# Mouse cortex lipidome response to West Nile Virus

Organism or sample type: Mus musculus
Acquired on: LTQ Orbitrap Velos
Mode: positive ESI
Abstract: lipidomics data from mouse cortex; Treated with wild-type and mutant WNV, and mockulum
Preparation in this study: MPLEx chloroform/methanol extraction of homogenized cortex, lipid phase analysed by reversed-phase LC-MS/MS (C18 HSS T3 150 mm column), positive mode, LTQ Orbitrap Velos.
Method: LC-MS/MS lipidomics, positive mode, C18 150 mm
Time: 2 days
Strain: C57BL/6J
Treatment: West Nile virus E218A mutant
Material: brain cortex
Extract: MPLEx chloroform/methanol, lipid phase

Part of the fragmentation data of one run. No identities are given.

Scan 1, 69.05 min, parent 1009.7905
184.0732	100
185.0773	21
186.0769	8
198.1105	4
221.9771	3
339.6877	3
546.0471	3
614.1770	3
692.7306	4
718.5090	5
822.2722	3
858.5372	3
985.9726	4
997.0170	3

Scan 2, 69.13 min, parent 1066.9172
538.6844	12
623.0052	15
640.7917	16
881.0023	15
965.2212	28
984.0375	15
1003.9720	15
1005.0521	33
1006.7737	43
1007.8789	12
1021.0668	16
1023.0183	16
1048.9435	100
1050.1774	15

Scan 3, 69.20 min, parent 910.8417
109.1010	27
184.0704	24
185.1535	31
191.2426	17
213.1861	17
241.2134	23
283.0185	100
284.0207	19
451.4600	28
479.4825	60
548.7174	18
645.7646	17
759.5617	19
850.8697	52

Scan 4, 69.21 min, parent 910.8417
402.3602	49
536.5494	54
628.5077	40
654.8204	65
658.0474	52
728.5359	54
787.5491	57
811.3186	49
854.0107	46
881.1136	61
882.9076	40
891.9956	96
892.9235	100
893.6453	78

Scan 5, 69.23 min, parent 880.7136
95.0853	6
184.0727	8
229.9808	6
256.2949	5
257.0713	5
278.9404	16
284.0891	5
420.8034	4
465.2349	11
492.7389	5
509.2021	15
793.4742	100
794.4858	7
826.1679	5

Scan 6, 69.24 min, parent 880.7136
278.8232	13
572.6861	10
596.6249	15
600.5559	18
622.6926	10
642.6898	11
680.4067	13
699.7733	15
758.7948	12
760.5499	12
793.6302	100
794.5270	31
855.0344	13
863.0593	22

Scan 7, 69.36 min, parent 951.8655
351.2573	5
621.5427	38
622.5564	100
623.5569	43
624.5585	9
645.6017	28
646.5305	70
647.6379	36
648.6178	5
693.5211	14
694.5253	60
695.5187	30
696.6908	5
934.0549	6

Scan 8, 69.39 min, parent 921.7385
311.2677	7
423.3034	3
451.5407	7
507.5113	3
522.4833	4
575.4803	57
576.6215	100
599.6626	6
622.5604	9
649.6450	5
650.5867	13
861.7302	3
886.9041	5
904.7699	54

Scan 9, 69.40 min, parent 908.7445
579.4161	22
623.6183	35
626.6360	21
651.6326	20
656.4780	100
696.9114	26
726.8351	32
740.8169	19
763.7756	34
768.7666	21
852.8784	25
866.1055	20
890.0104	85
891.1501	66

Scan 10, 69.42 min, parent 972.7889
339.3331	13
340.2379	14
625.6024	45
626.5518	100
627.5370	77
628.5531	11
649.6296	17
650.6667	55
651.5829	32
672.5985	10
673.6089	11
937.7744	11
954.8009	32
955.8365	91

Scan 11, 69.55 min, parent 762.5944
183.9913	100
185.0276	7
186.0692	2
477.5742	9
478.4949	3
479.6573	2
505.4353	5
621.6483	7
719.6202	7
744.0271	3
745.1759	5
745.8517	5

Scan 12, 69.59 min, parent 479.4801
387.4437	4
389.4647	4
405.4385	16
407.4212	5
425.4262	100
426.4877	8
461.4273	3

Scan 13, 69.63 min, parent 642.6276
95.0857	2
170.0961	14
171.0993	3
206.0726	45
207.0762	19
437.4922	3
502.5339	3
503.5379	14
558.4799	17
559.4822	100
625.5289	96

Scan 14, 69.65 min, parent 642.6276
170.1100	6
205.9905	6
207.9640	6
436.4223	6
495.5785	3
502.4960	3
503.5227	3
509.6537	3
558.5165	5
559.4803	55
560.4698	34
624.6106	8
625.5778	100
626.5321	77

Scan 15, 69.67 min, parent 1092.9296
423.4840	30
609.5946	24
707.7760	36
805.8375	34
834.0905	25
834.8658	24
903.8124	29
1031.0295	23
1034.1017	33
1049.5198	30
1056.9319	39
1074.4377	30
1075.0663	100
1076.0215	62

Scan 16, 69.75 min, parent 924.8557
597.5535	13
598.5191	7
599.5669	7
621.4901	100
622.5021	32
643.5327	4
645.5368	10
646.5522	4
669.4897	51
670.5141	16
907.8896	3

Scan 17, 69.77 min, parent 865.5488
319.2889	2
333.3730	2
340.0645	14
377.4571	3
403.3803	2
417.4177	3
473.4280	67
474.1562	6
491.4899	100
508.6911	3
754.6591	2
848.1449	16
848.8187	4

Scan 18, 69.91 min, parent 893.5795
358.9282	41
391.4754	59
443.4296	31
497.5150	34
599.6981	85
663.2023	45
767.9161	41
777.4066	75
820.7212	67
823.6987	34
831.1154	33
854.9791	75
875.2817	100
876.0244	49

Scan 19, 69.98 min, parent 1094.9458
633.6126	19
653.8775	24
668.7941	15
694.6290	24
953.0205	13
953.9465	13
1012.2554	24
1031.8943	17
1035.2472	22
1036.0986	15
1049.1002	15
1066.1306	13
1076.9396	100
1077.8243	47

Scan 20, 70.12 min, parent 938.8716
275.2408	8
648.5778	8
655.6949	11
656.5887	10
682.5983	14
783.6932	9
798.9650	12
812.2030	12
863.9045	10
880.1257	11
892.0288	14
919.9341	31
920.9486	100
921.8972	44

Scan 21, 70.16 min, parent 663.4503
95.0855	2
109.1010	2
383.1393	9
439.2026	48
495.2647	100
551.3278	14

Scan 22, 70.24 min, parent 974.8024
341.3273	24
342.3236	17
627.6389	43
628.6150	100
629.5897	61
630.6070	6
651.6165	22
652.6127	58
653.5882	37
671.5947	6
672.5482	17
673.5748	11
956.8419	63
957.7980	56

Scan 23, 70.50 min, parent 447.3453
99.1169	11
141.1774	62
149.0453	6
167.1127	2
279.8612	2
289.0674	100
307.1512	27
389.2990	2
429.4000	10
430.3941	3

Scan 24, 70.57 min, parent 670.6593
214.2246	11
227.1835	12
228.2308	8
414.2718	9
480.4481	24
481.4624	53
494.4274	10
495.4671	20
508.5406	9
509.5498	18
573.5571	9
652.6201	14
653.5344	36
670.6614	100

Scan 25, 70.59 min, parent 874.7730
287.2487	4
288.2245	7
313.1336	3
551.6141	31
552.5326	82
553.5328	77
575.5099	21
599.6056	6
600.5035	26
601.4858	26
602.0930	6
603.6573	12
839.8248	6
857.6997	100

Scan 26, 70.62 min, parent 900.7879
287.1922	5
288.1705	4
577.5273	29
578.5599	85
579.5314	82
580.2141	3
599.6222	3
600.5198	12
601.5164	11
626.6012	11
627.5675	15
865.9200	6
882.6896	5
883.7722	100

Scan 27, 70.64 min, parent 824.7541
523.5455	16
524.5520	24
525.4865	27
549.5369	15
550.5063	83
551.5240	100
552.5424	50
553.5063	59
554.1669	2
577.6083	3
578.6085	15
579.6016	20
662.7235	5
807.6605	34

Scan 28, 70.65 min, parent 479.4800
177.1750	2
387.4312	4
405.4287	15
406.4357	2
407.4205	7
425.3953	100
426.4187	11
461.3379	3
462.3409	3

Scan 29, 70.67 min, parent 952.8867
625.6440	3
627.3862	5
649.5325	100
650.5556	17
669.5193	55
670.4802	9
936.0109	2

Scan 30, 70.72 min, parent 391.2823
71.0971	7
113.1302	27
148.9752	81
167.0418	14
260.0366	3
261.1016	16
279.1311	100
289.1584	2
373.2311	15

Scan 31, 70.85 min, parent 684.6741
269.2641	43
270.1864	60
424.5016	44
425.5037	36
429.0457	35
430.0846	60
452.4471	74
453.5311	100
466.4987	27
467.5112	34
481.5557	38
666.5569	36
667.6208	45
684.6668	81

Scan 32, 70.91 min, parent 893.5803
340.1223	11
433.7575	3
500.5068	2
501.5787	58
519.5333	100
761.5979	2
808.7235	6
833.7749	3
875.2184	5
876.0105	2
876.8134	5

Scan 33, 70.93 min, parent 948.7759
341.2501	15
465.3778	14
493.6001	23
507.2293	23
521.5975	16
535.4708	37
549.6509	12
603.6030	66
627.6199	100
763.4694	20
814.5594	13
912.1017	23
930.4313	28
931.9086	91

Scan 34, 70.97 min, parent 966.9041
470.5266	3
659.8641	5
710.4567	7
711.5514	4
869.2961	4
880.2334	3
881.7876	3
901.9589	3
908.0393	5
909.9211	4
949.0154	13
950.0282	32
950.9586	9
966.9178	100

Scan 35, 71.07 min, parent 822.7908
90.0501	19
105.8459	19
174.0903	19
184.0720	66
291.9597	20
303.7061	19
376.8164	21
512.2411	24
549.4852	100
551.5020	87
751.0460	20
791.3047	18
793.0645	20
804.8174	26

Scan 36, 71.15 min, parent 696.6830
199.0537	6
201.1624	7
264.1283	6
311.3811	23
386.1797	7
394.2926	6
469.4433	7
551.6263	11
574.4185	8
583.5298	7
630.3660	6
652.0195	5
679.1087	7
696.6790	100

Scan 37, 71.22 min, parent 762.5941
184.0219	100
185.0250	9
186.0123	2
378.3439	3
577.5670	5
621.5915	4
744.6935	4
745.5160	2

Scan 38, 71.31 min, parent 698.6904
255.2438	25
256.2225	30
283.3038	51
284.2328	65
285.2141	25
312.2483	31
424.3904	33
425.4033	30
451.4167	29
452.4390	100
453.4312	88
467.4068	36
480.5394	57
481.4654	100

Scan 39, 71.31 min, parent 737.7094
184.0731	100
185.0770	36
186.0775	25
226.1540	2
372.6888	2
453.6847	2
476.2086	2
524.1852	3
524.8215	2
602.2245	3
616.1910	3

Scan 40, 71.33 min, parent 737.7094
184.0975	89
185.2005	27
186.1158	25
481.3332	26
600.4467	13
617.7930	18
639.5743	17
691.5294	18
694.5782	12
702.6904	82
718.9609	16
719.7411	93
720.6263	100
721.6674	16

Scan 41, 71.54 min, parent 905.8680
313.2133	5
327.3580	6
579.5533	18
580.5191	5
601.5585	78
602.6428	14
604.6096	7
605.5913	10
606.6270	9
621.5070	100
622.4696	27
649.6102	77
650.5916	16
888.8632	7

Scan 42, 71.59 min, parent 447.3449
99.1144	11
141.0574	52
149.0194	4
289.0607	100
289.7156	3
307.1284	27
429.2686	10
431.0935	3

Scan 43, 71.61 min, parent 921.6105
340.0683	10
529.6436	100
547.6423	58
636.4059	12
638.6028	8
665.5681	11
808.9302	9
850.4771	7
861.6399	12
878.9993	14
879.9215	8
885.0126	10
902.9967	17
903.9257	25

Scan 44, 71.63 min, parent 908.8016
597.5458	13
599.5217	15
600.5544	18
601.6000	15
602.6597	14
603.6421	12
623.5459	39
624.5155	36
625.6074	84
626.6051	100
627.6451	22
628.6203	21
651.6293	20
652.6018	15

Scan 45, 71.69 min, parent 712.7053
297.3165	43
298.3434	41
312.3241	28
424.4308	52
425.4970	33
438.4963	29
439.4858	28
452.5385	93
453.5365	60
480.5229	47
481.5510	81
694.5642	63
695.6273	100
696.7648	46

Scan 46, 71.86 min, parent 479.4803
181.1677	3
293.3395	2
321.3504	2
387.4379	3
389.3469	3
405.4157	19
407.4500	4
425.4386	100
426.4253	6
461.3401	3
462.3626	3

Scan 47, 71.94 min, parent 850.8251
550.8724	8
551.5565	62
569.5236	8
577.5156	100
709.5839	12
715.8221	13
790.6816	12
817.3424	12
818.3123	19
823.1796	9
828.3613	11
832.7330	36
833.5698	25
834.1876	11

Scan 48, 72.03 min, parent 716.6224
95.0855	3
97.1011	3
109.1015	2
111.1165	3
247.2417	11
265.2520	14
282.2787	49
284.2948	2
451.5060	3
452.4815	100

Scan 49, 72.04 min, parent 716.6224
247.1724	4
265.2709	4
282.2490	59
370.3816	2
450.4995	3
451.5248	5
452.4933	100
610.3821	3
618.7960	2
632.7972	3
698.8088	27
699.7563	8
700.5402	3

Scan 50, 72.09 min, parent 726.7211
283.2253	31
284.2059	41
311.2609	41
312.2359	54
313.2747	25
340.3597	36
424.4023	43
425.4030	33
451.4100	30
452.4409	100
453.4532	85
467.4808	25
480.4678	71
481.4546	81

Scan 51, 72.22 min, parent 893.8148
452.3947	28
453.3815	97
479.4879	34
480.5318	48
494.9259	25
509.5128	64
522.8183	34
621.5797	25
638.4744	36
705.7595	27
810.7417	32
835.7115	44
877.1927	80
877.8513	100

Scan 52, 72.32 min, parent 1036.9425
423.4527	36
451.5206	45
479.5821	39
507.6519	56
535.6586	41
567.5177	45
595.6290	44
623.6608	52
651.6990	40
721.7452	37
749.8372	36
954.8733	44
1019.0975	100
1020.2963	58

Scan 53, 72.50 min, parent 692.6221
97.1338	52
109.1015	72
122.9061	56
165.1145	61
362.7499	50
369.3499	100
414.4680	56
459.2528	57
568.2039	58
655.7758	57

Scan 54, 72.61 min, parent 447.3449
141.0616	69
149.0262	3
287.8086	4
289.0886	100
307.2670	26
387.2516	2
429.4635	9

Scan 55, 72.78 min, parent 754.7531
311.2957	40
312.3345	54
339.3006	48
340.3901	80
367.3486	41
368.4016	75
369.3727	38
396.4121	36
424.3942	87
425.3967	66
452.4515	100
453.4585	86
480.4874	89
481.4697	93

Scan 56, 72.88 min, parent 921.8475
396.3862	18
424.4413	16
480.5574	16
522.7580	33
536.5479	23
593.7119	28
662.7435	18
665.7167	31
861.7357	57
886.9958	16
892.8127	21
903.8003	100
904.9551	64
910.7111	29

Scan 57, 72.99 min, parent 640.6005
302.1994	32
437.3430	16
450.3573	28
525.2590	12
569.3199	12
605.4447	45
622.5083	100
623.2834	24

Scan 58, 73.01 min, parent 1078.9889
465.3542	7
819.9550	7
943.8422	13
944.7048	9
959.2365	6
1019.0923	20
1021.0447	18
1022.9515	13
1040.4087	14
1048.8632	12
1050.9977	15
1052.0718	7
1061.1428	100
1062.1167	18

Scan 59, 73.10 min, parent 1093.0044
312.2622	21
348.1889	13
708.7801	16
807.2842	18
826.6393	16
942.7358	24
955.6935	19
1031.2496	17
1037.0527	27
1049.2188	31
1056.9692	17
1060.4076	19
1075.0677	100
1076.1052	15

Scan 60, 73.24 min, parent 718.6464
437.3194	22
490.1967	15
592.3341	20
594.2760	33
615.6658	17
639.8711	19
640.8007	21
657.5355	18
664.6252	19
672.8563	45
674.6219	25
699.7709	100
702.6906	36
709.7953	39

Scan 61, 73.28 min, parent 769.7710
147.0445	28
212.1189	24
234.9315	24
268.1013	30
353.8439	26
399.9947	100
460.8422	30
562.8629	24

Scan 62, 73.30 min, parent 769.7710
325.1859	3
371.3690	3
564.6566	3
589.8806	2
627.7166	14
628.5840	100
629.4825	9
639.7610	4
653.7905	2
690.5326	3
726.6807	11
727.7549	5
740.1528	3
751.7524	36

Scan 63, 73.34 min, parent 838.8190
141.1436	4
179.8267	4
184.0730	100
201.0351	4
216.2485	4
270.1291	5
382.4101	6
455.4428	5
570.0618	4
811.8983	6

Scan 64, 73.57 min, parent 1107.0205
479.3691	23
627.5613	22
721.8431	47
863.4894	19
977.6571	29
1028.1659	21
1033.4967	27
1047.7124	25
1050.9857	54
1063.2576	69
1064.2441	47
1088.2733	37
1089.1169	100
1090.0016	43

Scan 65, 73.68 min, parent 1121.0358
369.3928	84
642.8511	56
869.6285	28
1005.7212	34
1036.2535	27
1059.9519	93
1063.4041	22
1075.1038	100
1077.3717	84
1080.2218	25
1102.2505	44
1103.3474	87
1104.3295	62
1105.3479	57

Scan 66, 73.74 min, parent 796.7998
353.3371	13
382.4074	19
410.4654	16
411.3581	16
452.4180	19
480.5360	25
481.5207	21
509.6690	20
523.4840	18
537.6575	13
616.8138	16
655.6003	100
778.7225	14
779.6132	22

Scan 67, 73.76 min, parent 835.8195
184.0929	100
459.3986	24
552.4012	68
572.2900	32
636.4807	43
651.6212	33
705.5529	36
773.7765	27
776.9941	73
778.9343	38
779.8831	30
809.0751	27
817.7485	99
818.7328	50

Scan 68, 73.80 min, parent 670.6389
222.1520	16
340.7015	21
386.2549	20
527.4022	16
548.7133	24
581.5888	16
586.5854	25
629.4355	26
636.9540	17
638.3584	19
642.7949	36
652.5074	98
653.5480	100
657.7709	20

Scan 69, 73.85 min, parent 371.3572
128.9788	15
147.0801	16
162.0992	8
241.1094	15
244.1996	10
245.2038	12
258.2707	8
259.2041	56
261.2811	9
288.2331	9
289.3227	7
328.9595	18
353.2195	16
355.0464	100

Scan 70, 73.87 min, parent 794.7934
264.3181	46
297.2800	25
325.3790	30
353.4172	27
367.4237	26
465.7012	27
493.4818	13
507.6025	93
521.4945	13
523.7753	20
535.6501	46
614.8493	100
653.6955	61
777.2015	43

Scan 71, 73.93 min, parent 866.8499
551.4993	16
658.9885	22
683.4790	74
684.1945	17
771.9263	17
782.6793	21
796.7903	28
807.1544	76
807.9059	33
829.2738	29
837.7792	17
844.1329	19
848.8723	100
849.9530	46

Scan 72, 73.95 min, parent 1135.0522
423.4493	39
461.2915	15
479.3213	16
481.5612	15
991.3185	15
1060.9517	28
1074.8754	56
1079.1519	100
1090.0426	23
1095.2737	16
1100.4375	26
1104.9812	18
1107.3511	23
1117.2014	61

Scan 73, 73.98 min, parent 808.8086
184.0657	13
367.3668	30
368.2999	20
382.4397	10
395.3885	39
396.4142	51
423.4931	100
424.4042	99
451.4194	57
452.4720	66
466.4676	16
480.5415	42
508.6187	13
792.8590	14

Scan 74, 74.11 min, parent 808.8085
184.0814	72
339.4033	18
367.4420	61
395.3141	48
423.4738	100
451.4499	86
465.5206	31
493.5965	31
507.5877	97
535.7635	39
628.8132	59
749.7229	30
791.9000	19
808.8022	97

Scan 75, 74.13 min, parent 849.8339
217.0700	4
344.2805	4
466.5129	4
555.2915	5
577.5413	7
631.7999	8
692.2040	6
788.7401	3
791.4724	6
795.8042	4
821.9674	4
831.7568	27
832.5360	8
849.8463	100

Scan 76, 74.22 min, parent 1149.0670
465.5083	21
679.7141	11
791.8918	15
833.8270	10
873.9220	16
918.9146	20
924.8828	8
1089.2473	13
1103.1477	8
1120.9296	11
1122.3185	7
1130.0525	11
1131.2889	100
1143.6567	15

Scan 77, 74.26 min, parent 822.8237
353.4103	26
367.4447	32
382.3853	64
409.4938	83
410.4946	68
424.4854	46
438.5280	70
451.4832	83
452.4115	100
479.4763	76
480.5498	92
494.4642	24
508.5768	65
806.7681	34

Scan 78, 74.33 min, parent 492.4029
404.4864	3
418.1717	2
432.3094	6
446.3243	7
447.3620	100
448.4183	3
474.5638	17
475.4288	13

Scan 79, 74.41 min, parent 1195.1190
545.5851	14
585.9258	19
785.5173	15
849.8591	29
939.8615	18
1024.0123	16
1041.0782	13
1051.3516	15
1062.7902	27
1105.9535	22
1120.2286	14
1159.4291	15
1177.2225	43
1178.1212	100

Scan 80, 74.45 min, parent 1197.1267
421.3521	16
733.4974	18
849.6188	15
851.9370	16
886.9850	15
896.1274	20
923.4932	12
1001.8633	12
1066.5739	18
1080.9169	14
1136.1625	14
1162.1575	24
1179.2870	12
1180.0448	100

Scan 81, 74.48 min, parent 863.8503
537.4489	15
543.5452	16
578.5322	22
589.6194	23
590.5384	16
685.6659	25
697.4663	35
719.9893	24
733.6287	15
742.0707	22
749.4460	40
803.2849	37
820.6625	17
845.6730	100

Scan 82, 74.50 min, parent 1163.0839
451.2915	87
665.8049	31
847.7621	30
860.8068	39
901.9709	44
946.8955	29
979.5040	38
1064.0204	97
1102.1021	30
1105.1737	64
1120.2506	89
1135.2216	29
1145.1378	100
1146.9042	56

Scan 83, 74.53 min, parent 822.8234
184.0758	39
437.6535	18
521.4672	26
535.6843	62
549.3734	38
563.9296	29
681.6779	29
684.7133	20
762.6469	60
763.6268	21
789.9271	19
796.4205	24
804.7194	100
805.7496	28

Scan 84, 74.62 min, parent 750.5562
184.0550	6
361.2988	28
364.3224	47
365.2937	48
366.3938	16
386.3973	19
387.2962	15
390.2821	100
609.4926	90
652.7614	6
715.7926	10
731.5593	6
732.6652	57
733.7781	15

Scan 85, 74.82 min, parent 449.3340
141.1631	22
142.1003	20
149.0506	7
289.2240	12
290.1414	41
291.2346	34
309.1378	13
351.1799	7
389.3194	17
413.3294	10
419.3760	8
431.3289	100
432.2214	28
433.1866	11

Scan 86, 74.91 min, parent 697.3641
305.2638	10
311.3660	15
312.2657	7
323.2873	100
340.0405	27
567.5637	6
599.6314	31
637.3348	5
638.3131	4
654.6557	4
661.6479	7
678.6735	20
679.5898	37
680.4531	93

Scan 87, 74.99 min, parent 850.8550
381.3596	47
382.3876	49
409.3795	59
437.4660	38
466.5134	38
479.5099	78
480.5006	95
493.5606	64
494.5037	62
507.6057	88
508.6021	100
535.5799	42
536.6296	71
833.7562	50

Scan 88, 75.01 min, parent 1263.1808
433.4177	53
464.3696	60
477.7714	42
611.5002	80
1187.3350	53
1205.5626	48
1212.2661	48
1218.8135	71
1227.5137	35
1233.1235	53
1244.2209	100
1244.9214	87
1245.9072	31
1250.4268	65

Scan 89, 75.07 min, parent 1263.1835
409.4495	8
435.5267	6
621.7297	5
775.4918	5
886.8888	11
941.8354	7
962.0476	6
1044.1212	5
1096.0840	6
1097.7523	7
1166.1764	9
1205.8113	5
1247.3942	12
1248.2228	100

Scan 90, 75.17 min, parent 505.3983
221.2003	8
255.9077	6
295.2835	7
431.3988	7
444.3331	8
445.5424	19
446.8683	12
448.6851	6
469.5309	24
478.4877	9
487.4137	100
488.3965	32
489.0808	9
496.8896	7

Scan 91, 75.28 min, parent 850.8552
293.1159	2
337.0886	2
551.2617	3
577.5845	7
590.7709	3
668.0018	1
762.7804	2
776.7874	2
791.7703	3
792.6390	10
832.9730	5
833.7583	2
837.1733	2
850.8513	100
